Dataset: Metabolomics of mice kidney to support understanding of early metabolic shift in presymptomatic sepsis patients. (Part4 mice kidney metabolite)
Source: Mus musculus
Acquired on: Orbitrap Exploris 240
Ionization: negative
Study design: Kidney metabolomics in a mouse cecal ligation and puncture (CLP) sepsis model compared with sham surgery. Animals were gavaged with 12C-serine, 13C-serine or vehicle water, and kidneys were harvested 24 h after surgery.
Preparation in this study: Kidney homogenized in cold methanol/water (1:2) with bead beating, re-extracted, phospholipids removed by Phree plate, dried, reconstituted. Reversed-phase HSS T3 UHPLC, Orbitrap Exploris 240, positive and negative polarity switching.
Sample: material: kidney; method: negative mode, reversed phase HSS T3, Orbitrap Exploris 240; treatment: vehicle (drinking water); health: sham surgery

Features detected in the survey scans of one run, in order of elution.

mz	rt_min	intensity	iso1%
331.081	6.33	1.9e5	-
357.251	6.33	1.8e5	-
515.239	6.33	1.6e5	-
358.083	6.33	1.5e5	-
475.011	6.33	1.5e5	-
685.266	6.33	1.3e5	-
397.068	6.33	1.3e5	-
314.134	6.33	1.3e5	-
252.088	6.33	1.3e5	-
768.906	6.33	1.2e5	48
695.295	6.33	1.1e5	-
359.114	6.33	1.0e5	-
434.202	6.33	9.9e4	-
321.049	6.33	8.4e4	-
318.044	6.33	8.4e4	-
333.077	6.33	8.1e4	-
267.129	6.33	7.9e4	-
344.104	6.33	7.4e4	-
529.282	6.33	7.3e4	-
312.078	6.33	7.2e4	-
377.027	6.33	6.5e4	-
203.074	6.33	6.3e4	-
273.163	6.33	6.2e4	-
492.197	6.34	3.9e5	25
293.151	6.34	3.0e5	-
480.208	6.34	2.3e5	26
596.305	6.34	1.3e5	-
254.013	6.34	1.0e5	-
727.335	6.34	1.0e5	-
414.181	6.34	1.0e5	-
862.868	6.35	3.4e5	90
834.410	6.35	2.1e5	103
290.115	6.35	1.6e5	-
419.194	6.35	1.6e5	-
947.999	6.35	1.2e5	-
441.199	6.35	1.1e5	-
376.188	6.35	7.1e4	-
618.816	6.36	4.6e5	61
135.902	6.36	4.0e5	-
819.429	6.36	3.3e5	78
676.324	6.36	2.6e5	62
177.957	6.36	2.0e5	-
572.219	6.36	1.9e5	-
779.378	6.36	1.8e5	95
125.873	6.36	1.7e5	-
211.918	6.36	1.6e5	-
137.899	6.36	1.3e5	-
387.225	6.36	1.3e5	-
724.880	6.36	1.2e5	112
380.183	6.36	9.5e4	-
127.870	6.36	9.2e4	-
710.316	6.36	7.4e4	-
625.819	6.37	4.8e5	64
165.019	6.37	3.4e5	8
121.029	6.37	1.5e5	-
260.150	6.37	1.0e5	-
417.199	6.37	9.2e4	-
757.376	6.37	8.7e4	-
969.467	6.37	6.2e4	56
472.278	6.37	6.1e4	-
816.361	6.38	4.7e5	98
595.272	6.38	2.4e5	-
517.255	6.38	2.4e5	-
317.125	6.38	2.3e5	-
138.056	6.38	2.0e5	-
327.135	6.38	1.5e5	-
481.278	6.38	1.3e5	-
408.063	6.38	1.2e5	-
402.178	6.38	1.1e5	-
532.774	6.38	1.0e5	36
679.822	6.38	8.5e4	-
372.974	6.38	8.4e4	-
485.223	6.38	7.5e4	-
652.772	6.38	7.3e4	-
260.104	6.38	6.9e4	-
398.034	6.38	6.0e4	-
407.207	6.38	5.9e4	-
803.366	6.39	4.0e5	87
664.300	6.39	3.2e5	65
570.272	6.39	2.3e5	-
959.945	6.39	2.2e5	94
656.313	6.39	1.6e5	65
478.181	6.39	1.6e5	-
105.441	6.39	1.4e5	-
105.497	6.39	1.3e5	-
561.217	6.39	1.3e5	-
496.201	6.39	1.0e5	-
515.197	6.39	9.3e4	-
449.205	6.39	8.5e4	-
350.172	6.39	6.9e4	-
431.215	6.39	6.0e4	-
444.196	6.41	4.7e5	-
293.114	6.41	2.7e5	-
913.435	6.41	2.6e5	103
261.088	6.41	2.3e5	-
376.209	6.41	1.7e5	-
330.204	6.41	1.7e5	-
368.177	6.41	1.2e5	-
640.379	6.41	1.2e5	-
344.219	6.41	1.1e5	-
685.319	6.42	4.4e5	67
394.111	6.42	3.3e5	-
358.198	6.42	2.0e5	-
274.120	6.42	1.9e5	-
772.845	6.42	1.8e5	72
486.222	6.42	8.8e4	-
182.897	6.42	7.4e4	-
372.214	6.42	6.4e4	-
703.314	6.43	5.2e5	31
589.321	6.43	4.2e5	30
635.326	6.43	4.0e5	-
844.370	6.43	3.4e5	45
304.130	6.43	2.7e5	-
652.317	6.43	2.7e5	-
300.193	6.43	2.4e5	19
71.926	6.43	1.9e5	-
406.050	6.43	1.6e5	-
558.221	6.43	1.4e5	-
658.318	6.43	1.4e5	80
674.286	6.43	1.4e5	-
334.177	6.43	1.2e5	-
277.123	6.43	1.2e5	-
71.982	6.43	1.2e5	-
375.121	6.43	1.1e5	-
820.878	6.43	1.0e5	-
541.372	6.43	8.8e4	-
667.331	6.44	5.0e5	-
535.310	6.44	3.4e5	-
785.935	6.44	2.7e5	72
967.475	6.44	1.8e5	86
527.320	6.44	1.4e5	-
175.061	6.44	1.0e5	-
322.973	6.44	9.8e4	-
275.023	6.44	9.6e4	-
428.194	6.44	8.2e4	-
203.002	6.44	7.9e4	-
405.214	6.44	7.3e4	-
586.307	6.45	4.2e5	41
518.320	6.45	3.9e5	25
134.061	6.45	3.2e5	-
360.178	6.45	2.1e5	-
843.485	6.45	1.4e5	-
472.209	6.45	1.3e5	-
789.437	6.45	1.3e5	-
438.073	6.45	1.2e5	-
277.976	6.45	1.2e5	-
531.298	6.45	1.1e5	-
411.178	6.45	1.1e5	-
472.314	6.45	1.1e5	-
246.039	6.45	9.8e4	-
778.932	6.45	9.5e4	74
267.947	6.45	8.4e4	-
368.979	6.45	8.3e4	-
336.170	6.45	7.5e4	-
932.404	6.45	7.4e4	-
651.852	6.45	6.8e4	-
377.041	6.46	5.4e5	11
268.096	6.46	4.8e5	-
158.082	6.46	3.3e5	-
331.036	6.46	3.1e5	-
367.013	6.46	3.1e5	-
213.964	6.46	2.0e5	-
278.124	6.46	1.7e5	-
692.327	6.46	1.5e5	107
270.093	6.46	1.4e5	-
356.984	6.46	1.0e5	-
321.007	6.46	1.0e5	-
369.009	6.46	9.3e4	-
346.198	6.46	7.9e4	-
882.457	6.46	7.1e4	55
684.832	6.47	3.1e5	65
314.209	6.47	1.8e5	-
167.035	6.47	1.8e5	-
389.223	6.47	1.6e5	-
390.134	6.47	1.4e5	-
927.451	6.47	1.4e5	69
392.183	6.47	1.4e5	-
332.125	6.47	1.3e5	-
586.271	6.48	5.0e5	-
848.417	6.48	4.1e5	98
388.094	6.48	4.1e5	-
508.255	6.48	3.8e5	25
518.284	6.48	2.3e5	35
357.214	6.48	1.7e5	-
472.278	6.48	1.7e5	-
437.168	6.48	1.6e5	-
475.257	6.48	1.0e5	24
721.389	6.48	9.0e4	-
429.199	6.48	8.3e4	-
471.206	6.48	6.5e4	-
890.978	6.49	4.1e5	93
898.501	6.49	2.9e5	55
378.065	6.49	2.0e5	-
446.158	6.49	1.8e5	-
375.171	6.49	1.4e5	-
495.119	6.49	1.4e5	-
486.257	6.49	9.3e4	-
428.252	6.49	6.5e4	-
348.087	6.49	6.5e4	-
620.280	6.50	4.5e5	26
406.050	6.50	3.8e5	-
698.297	6.50	3.0e5	-
529.293	6.50	2.6e5	34
644.306	6.50	2.6e5	35
625.823	6.50	2.1e5	63
647.298	6.50	2.0e5	-
396.022	6.50	1.9e5	-
627.803	6.50	1.7e5	-
654.353	6.50	1.7e5	69
728.353	6.50	1.2e5	86
524.284	6.50	1.2e5	-
953.615	6.50	1.0e5	-
192.993	6.50	8.8e4	-
174.056	6.50	8.4e4	-
599.294	6.51	4.0e5	-
68.258	6.51	3.7e5	-
714.240	6.51	2.3e5	-
366.116	6.51	2.2e5	-
375.120	6.51	2.0e5	-
728.308	6.51	1.6e5	-
681.840	6.51	1.6e5	71
271.166	6.51	1.4e5	-
704.211	6.51	9.9e4	-
398.034	6.53	4.4e5	-
809.894	6.53	2.7e5	98
649.393	6.53	1.6e5	-
465.202	6.53	1.5e5	-
331.128	6.53	1.4e5	-
388.005	6.53	1.2e5	-
307.130	6.53	1.0e5	-
671.342	6.53	8.4e4	73
796.362	6.53	7.9e4	-
406.067	6.53	7.5e4	-
404.068	6.53	7.5e4	-
663.322	6.54	4.5e5	69
743.912	6.54	4.5e5	73
295.112	6.54	3.0e5	-
377.133	6.54	2.7e5	17
499.239	6.54	2.6e5	26
816.426	6.54	2.0e5	48
598.235	6.54	1.8e5	32
482.263	6.54	1.5e5	-
363.065	6.54	1.5e5	-
363.120	6.54	1.4e5	-
390.170	6.54	1.3e5	-
544.262	6.54	1.2e5	-
146.961	6.54	8.8e4	-
448.241	6.54	8.4e4	-
348.158	6.54	7.2e4	-
110.976	6.54	6.5e4	-
443.251	6.54	6.3e4	-
353.036	6.54	6.2e4	-
478.181	6.54	5.9e4	-
655.415	6.55	5.2e5	30
319.140	6.55	4.8e5	-
489.236	6.55	4.8e5	25
385.246	6.55	4.6e5	16
520.218	6.55	1.7e5	-
770.443	6.55	1.4e5	-
137.024	6.55	1.3e5	-
547.237	6.55	1.3e5	-
484.241	6.55	1.3e5	-
812.858	6.55	1.2e5	55
796.889	6.55	1.0e5	-
522.214	6.55	6.6e4	-
145.051	6.55	6.1e4	-
401.241	6.56	1.7e5	-
967.946	6.56	1.4e5	69
421.223	6.56	1.4e5	-
403.200	6.56	9.6e4	-
372.214	6.56	7.1e4	-
189.113	6.56	6.5e4	-
884.906	6.57	2.0e5	105
515.234	6.57	6.2e4	-
432.192	6.58	4.9e5	-
366.180	6.58	4.2e5	-
187.007	6.58	3.2e5	-
393.199	6.58	2.8e5	-
661.415	6.58	2.2e5	-
254.103	6.58	2.0e5	-
389.186	6.58	1.5e5	-
546.330	6.58	1.4e5	-
368.177	6.58	1.3e5	-
773.725	6.58	1.1e5	-
482.185	6.58	7.6e4	-
774.059	6.58	6.5e4	-
571.314	6.59	4.4e5	-
378.065	6.59	3.0e5	-
692.399	6.59	2.3e5	-
431.215	6.59	1.7e5	-
311.159	6.59	1.7e5	-
422.193	6.59	1.6e5	-
489.162	6.59	1.4e5	-
560.367	6.59	1.2e5	-
379.146	6.59	7.2e4	-
345.096	6.59	6.5e4	-
702.387	6.59	5.9e4	-
629.425	6.59	5.9e4	-
787.348	6.60	5.2e5	48
357.164	6.60	3.1e5	-
414.186	6.60	2.2e5	-
415.220	6.60	1.8e5	-
586.267	6.60	1.8e5	-
343.096	6.60	1.7e5	-
578.356	6.60	1.4e5	-
401.157	6.60	1.2e5	-
631.404	6.60	1.2e5	-
279.148	6.60	1.2e5	-
406.198	6.60	1.1e5	-
384.099	6.60	7.9e4	-
470.310	6.60	7.5e4	-
613.279	6.60	5.9e4	-
434.262	6.61	5.3e5	-
937.124	6.61	4.3e5	137
413.204	6.61	3.6e5	-
530.188	6.61	3.3e5	-
392.183	6.61	3.0e5	-
409.240	6.61	2.4e5	-
575.305	6.61	1.7e5	51
444.226	6.61	1.7e5	-
452.171	6.61	1.7e5	-
710.855	6.61	1.5e5	50
877.486	6.61	1.5e5	85
913.780	6.61	1.4e5	-
366.147	6.61	1.3e5	-
400.170	6.61	1.2e5	-
709.831	6.61	1.1e5	68
517.195	6.61	1.0e5	-
336.169	6.61	1.0e5	-
500.273	6.61	1.0e5	-
475.178	6.61	9.8e4	-
334.178	6.61	9.2e4	-
471.190	6.61	8.0e4	-
941.947	6.61	7.8e4	-
766.346	6.61	7.3e4	-
449.206	6.61	7.0e4	-
537.293	6.63	3.4e5	-
431.251	6.63	3.3e5	-
436.245	6.63	2.7e5	-
513.266	6.63	2.4e5	-
824.489	6.63	1.9e5	-
189.113	6.63	1.7e5	-
615.410	6.63	1.7e5	-
79.432	6.63	1.3e5	-
378.203	6.63	8.6e4	-
918.452	6.63	8.5e4	-
423.201	6.63	7.5e4	-
501.218	6.63	6.8e4	-
741.840	6.63	6.7e4	-
485.224	6.64	5.0e5	17
407.206	6.64	4.7e5	-
929.422	6.64	4.6e5	42
333.113	6.64	4.5e5	-
851.424	6.64	4.1e5	142
417.235	6.64	4.0e5	18
705.407	6.64	3.8e5	41
669.430	6.64	2.5e5	-
715.436	6.64	2.0e5	-
732.426	6.64	2.0e5	-
951.942	6.64	2.0e5	110
608.213	6.64	1.9e5	-
434.226	6.64	1.8e5	-
203.092	6.64	1.7e5	-
409.203	6.64	1.7e5	-
601.320	6.64	1.7e5	-
387.225	6.64	1.6e5	-
555.315	6.64	1.6e5	19
713.397	6.64	1.5e5	-
582.787	6.64	1.3e5	-
185.082	6.64	5.9e4	-
827.393	6.65	4.7e5	60
357.214	6.65	3.7e5	-
411.108	6.65	3.6e5	-
421.137	6.65	3.5e5	-
375.131	6.65	3.4e5	-
489.124	6.65	3.0e5	-
459.246	6.65	2.7e5	-
438.127	6.65	2.1e5	-
344.165	6.65	2.1e5	-
916.453	6.65	2.1e5	84
421.209	6.65	1.6e5	-
912.304	6.65	1.4e5	-
283.083	6.65	1.3e5	-
428.689	6.65	1.3e5	-
229.119	6.65	1.3e5	-
802.432	6.65	1.3e5	-
373.123	6.65	1.1e5	-
255.089	6.65	1.1e5	-
960.889	6.65	7.8e4	-
941.796	6.65	7.7e4	170
326.209	6.66	3.2e5	-
357.178	6.66	3.2e5	-
430.181	6.66	2.7e5	-
905.881	6.66	2.6e5	101
545.277	6.66	2.5e5	-
159.066	6.66	2.5e5	-
488.273	6.66	1.7e5	-
435.225	6.66	1.7e5	-
418.204	6.66	1.5e5	-
393.188	6.66	6.7e4	-
